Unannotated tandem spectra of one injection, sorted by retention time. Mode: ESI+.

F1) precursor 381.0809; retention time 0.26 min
381.0119|3.0;381.0822|100.0

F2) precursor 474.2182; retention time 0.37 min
85.0311|2.1;86.0982|33.3;87.1021|2.5;132.0797|11.6;132.1032|100.0;133.1067|7.2;145.0507|5.7;163.0607|7.0

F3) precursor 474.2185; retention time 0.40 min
85.0305|2.2;86.0978|36.9;87.1017|3.2;91.0391|2.3;127.0403|2.1;131.0841|2.2;132.1026|100.0;133.1068|10.0;145.0496|3.1;163.0614|6.1

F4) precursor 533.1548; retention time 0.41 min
191.0399|24.9;195.0894|8.7;200.0456|20.3;263.0602|15.4;272.0667|30.5;279.0377|8.7;281.0711|18.1;353.0930|54.9;362.0979|100.0;363.0994|13.8

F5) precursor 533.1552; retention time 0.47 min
191.0410|21.9;200.0456|23.0;263.0603|17.0;272.0654|26.7;281.0714|16.8;321.0511|11.3;344.0860|8.5;353.0930|41.7;362.0994|100.0;363.1002|13.2

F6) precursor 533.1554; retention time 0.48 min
191.0397|28.4;200.0461|25.6;263.0598|14.0;272.0660|35.9;279.0381|9.5;281.0737|19.0;321.0512|12.3;344.0891|16.5;353.0929|41.8;362.0977|100.0

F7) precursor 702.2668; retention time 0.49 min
145.0513|8.9;163.0611|29.8;164.0661|2.2;325.1135|9.6;343.1237|4.5;353.0939|3.1;362.0982|25.2;363.0994|2.2;365.1062|100.0;366.1132|2.9

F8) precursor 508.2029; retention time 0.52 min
120.0817|69.8;121.0850|11.2;131.0546|7.6;163.0601|5.9;166.0878|100.0;167.0889|16.5;277.0085|4.8;365.1141|6.8

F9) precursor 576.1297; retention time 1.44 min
105.0361|20.1;210.0462|26.1;228.0553|26.7;236.0238|48.9;254.0353|100.0;272.0470|32.1;327.1009|23.1;345.1102|22.8;397.0725|38.2;415.0798|64.1

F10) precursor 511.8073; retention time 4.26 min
70.0676|20.3;86.0972|33.4;136.0769|51.5;185.1662|100.0;233.1300|76.5;235.1458|24.5;261.1237|52.8;405.7297|81.7;406.2338|48.5;434.2397|26.1

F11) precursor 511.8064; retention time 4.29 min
70.0677|25.4;86.0979|45.5;136.0769|82.0;185.1667|100.0;233.1293|93.8;235.1449|30.4;261.1232|48.1;405.7302|76.8;406.2318|41.3;434.2426|21.7

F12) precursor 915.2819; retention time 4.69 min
86.0981|8.1;157.1351|29.4;183.1503|26.6;185.1299|32.4;203.1395|8.9;211.1446|27.8;298.2140|7.5;300.1930|100.0;301.1968|23.3;413.2377|10.8

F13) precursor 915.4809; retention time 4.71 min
86.0986|10.2;157.1344|38.0;183.1514|33.7;185.1305|32.6;203.1388|11.3;211.1457|28.8;215.1413|6.3;300.1927|100.0;301.1954|17.7;413.2397|10.2

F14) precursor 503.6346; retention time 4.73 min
86.0984|6.5;102.0575|4.9;119.0483|6.8;136.0765|100.0;137.0804|7.6;193.0988|17.4;221.0916|9.2;249.1589|17.0;253.1681|7.1;334.1722|7.7

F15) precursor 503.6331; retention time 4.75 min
86.0980|9.1;119.0503|8.5;136.0760|100.0;137.0814|8.5;193.0979|11.5;221.0940|6.7;240.0979|6.4;249.1597|10.6;253.1683|5.1;371.1919|5.9

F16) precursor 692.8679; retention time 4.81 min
120.0821|78.7;227.1053|22.2;267.1514|100.0;268.1544|17.8;295.1446|84.4;296.1490|21.5;326.1708|25.1;351.2027|18.4;394.2117|25.7;676.3677|36.9

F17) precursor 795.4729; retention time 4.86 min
183.1507|41.4;199.1080|35.5;209.0932|44.7;211.1448|44.2;227.1036|32.3;231.1706|59.9;280.1668|62.9;326.1719|31.5;441.3081|41.0;795.4730|100.0

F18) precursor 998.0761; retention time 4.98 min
136.0767|19.5;249.1608|27.7;258.1093|44.9;277.1555|25.5;405.2147|61.4;441.3086|33.9;534.2562|59.1;535.2582|17.3;882.9965|16.9;998.0766|100.0

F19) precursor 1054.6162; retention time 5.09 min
136.0769|39.7;199.1810|27.2;227.1760|35.2;292.1281|46.3;421.1723|36.8;441.3077|37.2;518.2993|26.3;647.3400|65.1;648.3416|28.5;1054.6206|100.0

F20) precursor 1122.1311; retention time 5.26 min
120.0813|78.5;169.1344|88.6;197.1291|98.3;231.1712|79.1;310.2140|100.0;421.1718|72.9;441.3089|94.5;730.9543|98.4;731.4564|97.0;1008.5453|74.7

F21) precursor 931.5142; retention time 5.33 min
136.0765|59.1;143.1190|80.6;169.1346|48.0;231.1715|100.0;233.1295|63.4;441.3076|46.9;649.3231|70.9;649.8227|43.7;734.3729|44.7;779.4009|48.4

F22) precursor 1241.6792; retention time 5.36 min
441.3064|100.0;730.9503|73.4;807.9052|71.1;864.4493|74.4;864.9513|77.7;920.9905|72.3;921.4958|71.6;1131.0710|72.0;1131.5725|84.4;1151.6890|83.5

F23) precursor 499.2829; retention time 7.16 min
120.9695|6.0;164.0117|6.6;184.0757|10.7;195.0045|16.6;339.2898|21.6;379.2916|6.4;441.2390|12.5;459.2501|100.0;460.2489|12.4;475.2126|8.4

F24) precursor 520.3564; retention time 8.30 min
251.0471|29.9;307.1090|71.7;308.1165|35.4;363.1709|100.0;364.1736|29.9

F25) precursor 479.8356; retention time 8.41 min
228.2324|38.7;257.2685|37.4;365.1095|100.0

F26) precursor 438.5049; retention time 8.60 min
339.2245|14.6;438.5060|100.0

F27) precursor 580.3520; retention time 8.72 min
309.2800|26.7;365.1051|12.7;580.3481|100.0

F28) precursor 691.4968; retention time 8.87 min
184.0743|4.3;365.1090|3.5;691.4974|100.0

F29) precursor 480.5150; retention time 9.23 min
228.2346|5.0;365.1054|16.3;480.5164|100.0

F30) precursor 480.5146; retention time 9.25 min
256.2608|5.4;365.1070|10.1;480.5150|100.0

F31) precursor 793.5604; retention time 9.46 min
146.9843|12.6;184.0746|100.0;185.0766|9.5;599.5018|4.9;621.4869|10.9;622.4876|6.0;745.4742|11.1;746.4761|4.4;782.5674|15.0;783.5726|4.4

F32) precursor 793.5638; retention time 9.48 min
146.9840|13.0;184.0743|100.0;185.0762|4.3;493.3831|5.8;599.4987|3.6;621.4863|12.4;745.4831|11.7;746.4888|6.4;782.5663|14.7;783.5714|7.9

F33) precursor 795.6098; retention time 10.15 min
184.0748|22.3;195.1011|6.4;220.0360|4.8;493.3896|3.5;513.3571|6.2;515.3708|9.8;623.5093|3.8;792.5486|8.7;793.5449|4.0;795.6108|100.0

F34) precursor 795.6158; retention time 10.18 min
184.0746|26.8;195.0997|9.9;220.0377|5.1;493.3835|3.6;513.3581|9.4;515.3662|8.6;601.5257|4.9;624.5035|3.6;792.5488|6.6;795.6107|100.0

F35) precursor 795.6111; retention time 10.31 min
184.0738|9.0;195.1006|4.2;491.3707|3.8;492.3779|3.7;493.3869|2.7;513.3580|7.8;514.3603|3.0;515.3703|7.9;601.5170|3.1;795.6111|100.0

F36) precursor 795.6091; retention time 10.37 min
184.0747|7.6;195.1001|3.3;491.3766|4.0;492.3743|2.9;513.3584|7.1;515.3682|4.9;601.5201|4.7;623.5042|3.4;792.5544|3.0;795.6120|100.0

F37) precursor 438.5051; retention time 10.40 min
214.2547|4.7;438.5038|100.0

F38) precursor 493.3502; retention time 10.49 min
242.2513|90.9;493.3522|100.0

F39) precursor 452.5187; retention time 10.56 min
187.0375|10.3;452.5208|100.0

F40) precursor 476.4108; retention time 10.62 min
137.0603|9.6;151.0764|18.2;165.0560|15.8;167.0713|100.0;193.0851|11.4;207.1016|18.5;221.1158|11.2;235.1331|9.0;431.3512|71.4;432.3569|31.8

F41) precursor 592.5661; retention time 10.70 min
308.2948|50.4;309.2984|15.3;310.3120|100.0;311.3130|26.5;326.3047|19.4;327.3113|6.0;328.3200|35.4;329.3244|8.3;365.1094|12.6;590.3987|7.6

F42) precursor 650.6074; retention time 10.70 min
245.2277|5.6;262.2565|8.8;263.2388|4.6;280.2624|23.5;281.2557|4.8;298.2772|19.4;365.1054|6.3;632.6061|12.3;633.6014|10.0;650.6059|100.0

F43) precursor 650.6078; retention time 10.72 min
60.0500|6.3;245.2301|5.0;262.2561|11.8;280.2642|22.9;281.2699|4.6;298.2733|24.9;299.2787|5.8;365.1074|7.9;632.6002|8.0;650.6098|100.0

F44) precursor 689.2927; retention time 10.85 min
195.0877|15.3;243.1608|5.7;406.4021|8.0;412.3386|4.8;433.3316|6.6;521.3809|100.0;522.3849|40.8;523.3837|5.5;686.9873|4.6;687.4830|6.8

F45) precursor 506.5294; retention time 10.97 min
242.2824|4.2;282.2737|4.2;365.1105|5.5;506.5300|100.0

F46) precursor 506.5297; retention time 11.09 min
250.2549|8.1;282.2823|5.5;506.5305|100.0

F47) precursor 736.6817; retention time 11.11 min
184.0742|9.4;264.2675|14.2;265.2570|6.9;282.2802|20.7;300.2881|36.1;436.4175|7.7;599.5101|7.5;718.6698|63.0;719.6705|25.1;736.6791|100.0

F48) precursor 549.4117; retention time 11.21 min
299.2287|6.3;321.2047|5.1;327.2520|12.2;355.2898|4.7;377.2672|4.7;383.3162|8.5;411.3474|20.8;412.3510|9.4;433.3297|5.9;549.4111|100.0

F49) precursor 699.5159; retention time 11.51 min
80.9504|4.8;291.1908|5.1;317.2097|16.3;383.3200|4.9;443.2767|8.6;444.2811|5.5;445.2930|5.2;611.4749|8.9;645.5408|7.1;699.5162|100.0

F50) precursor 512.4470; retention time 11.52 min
246.1493|16.5;247.1545|3.2;509.5448|6.1;510.5558|8.0;512.4466|100.0

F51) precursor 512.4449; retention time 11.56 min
246.1495|9.6;247.1545|5.2;509.5564|12.3;510.5577|12.9;512.4466|100.0

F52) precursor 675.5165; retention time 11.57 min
184.0745|7.3;293.2100|7.4;321.2427|6.8;355.2853|6.6;383.3138|4.2;447.3070|5.6;559.4372|6.0;587.4601|8.2;673.5095|16.4;675.5148|100.0

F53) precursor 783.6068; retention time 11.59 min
146.9837|57.3;184.0739|55.0;575.4982|22.8;597.4861|39.5;598.4852|22.6;721.4780|46.9;722.4833|18.7;780.5519|60.9;781.5576|35.0;783.6114|100.0

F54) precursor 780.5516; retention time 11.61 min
146.9826|100.0;184.0747|64.4;575.4998|23.4;576.5030|13.2;597.4871|56.3;598.4847|17.5;721.4776|69.7;722.4842|30.0;778.5824|13.9;780.5474|96.1

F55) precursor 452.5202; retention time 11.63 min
187.0357|14.9;452.5205|100.0

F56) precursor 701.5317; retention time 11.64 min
293.2091|10.2;319.2243|3.7;365.1054|6.2;419.2790|6.8;613.4830|5.6;699.5198|10.5;701.5300|100.0

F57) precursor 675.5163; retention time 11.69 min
293.2117|8.6;321.2411|11.5;355.2815|7.1;381.2990|5.2;383.3160|10.0;419.2767|8.6;587.4649|5.9;589.4901|9.4;673.5500|4.8;675.5151|100.0

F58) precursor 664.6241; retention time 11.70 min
245.2276|5.2;262.2504|10.3;263.2374|4.3;280.2666|15.7;281.2666|5.5;298.2740|24.4;299.2803|5.4;646.6035|9.9;647.6126|5.5;664.6223|100.0

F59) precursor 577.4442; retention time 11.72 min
299.2256|6.3;327.2543|9.6;328.2579|3.3;349.2354|4.8;355.2922|3.7;383.3200|9.2;405.3004|3.3;411.3386|4.8;439.3763|10.4;577.4423|100.0

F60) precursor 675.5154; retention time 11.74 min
293.2055|6.0;321.2272|5.7;355.2883|13.7;383.3133|9.0;409.3275|5.9;551.3323|6.6;587.4679|8.2;589.4781|9.3;675.5144|100.0

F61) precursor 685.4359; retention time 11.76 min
683.5365|0.7;685.4357|100.0

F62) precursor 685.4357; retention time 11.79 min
685.4357|100.0

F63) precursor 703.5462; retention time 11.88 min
293.2120|5.4;319.2234|6.9;320.2277|3.8;365.1068|8.2;383.3171|9.0;613.4844|4.3;615.4951|5.0;700.5881|4.5;701.5298|100.0;703.5462|78.3

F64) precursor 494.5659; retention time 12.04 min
492.5515|12.9;494.5666|100.0

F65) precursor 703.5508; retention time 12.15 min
87.0511|3.4;293.2067|8.1;321.2430|7.8;365.1080|6.3;383.3152|3.4;411.3477|3.0;447.3104|8.2;615.4957|4.6;701.5331|5.1;703.5483|100.0

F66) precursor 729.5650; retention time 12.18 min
184.0732|4.4;293.2114|4.8;321.2410|7.1;409.3316|3.5;447.3080|6.7;641.5081|3.9;685.4294|4.6;727.4647|3.1;727.5408|3.9;729.5637|100.0

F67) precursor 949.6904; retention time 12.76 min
351.1968|9.4;599.5054|3.4;669.4600|5.0;901.7216|12.3;902.7226|10.3;949.6882|100.0

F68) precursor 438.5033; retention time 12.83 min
438.5042|100.0

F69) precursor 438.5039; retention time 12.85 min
438.5020|100.0

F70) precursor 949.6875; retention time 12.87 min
351.1970|9.2;599.4954|2.8;621.4921|2.6;669.4554|7.9;901.7248|18.2;902.7206|14.0;903.7371|4.4;945.6495|3.1;949.6890|100.0

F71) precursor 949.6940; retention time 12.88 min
351.1943|6.5;599.5079|3.7;621.4735|4.0;669.4526|3.2;670.4549|2.5;901.7250|16.5;902.7307|12.8;903.7349|5.3;949.6916|100.0

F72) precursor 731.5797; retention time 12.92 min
184.0747|7.1;321.2454|15.3;447.3092|7.0;729.5601|8.9;731.5775|100.0

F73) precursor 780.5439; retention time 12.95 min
125.0018|6.1;146.9820|38.7;184.0739|100.0;185.0779|6.5;575.5026|13.6;597.4858|19.8;598.4834|9.7;721.4747|30.5;722.4780|13.6;780.5461|41.8

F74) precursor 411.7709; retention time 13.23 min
124.9996|12.4;163.0155|19.6;184.0728|15.8;319.1962|21.8;337.2061|100.0;338.2089|18.3;339.2222|48.5;340.2256|16.5;355.2174|17.8;357.2330|22.1

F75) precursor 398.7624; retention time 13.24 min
115.9639|22.3;116.9719|9.7;124.9988|10.2;133.9736|15.1;163.0168|15.7;319.1967|29.7;331.2179|16.0;337.2062|100.0;338.2078|19.8;355.2167|15.6

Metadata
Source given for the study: food metagenome
Mass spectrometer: maXis
Study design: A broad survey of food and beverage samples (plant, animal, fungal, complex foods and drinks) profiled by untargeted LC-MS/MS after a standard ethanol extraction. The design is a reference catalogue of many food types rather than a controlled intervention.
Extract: ethanol-water (9:1)
Material: beverage
Food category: beverage_nonalcoholic
Setting: liquid
Method: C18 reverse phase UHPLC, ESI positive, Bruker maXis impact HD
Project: GFOP - Food - Beverage - Data set 1
Accession: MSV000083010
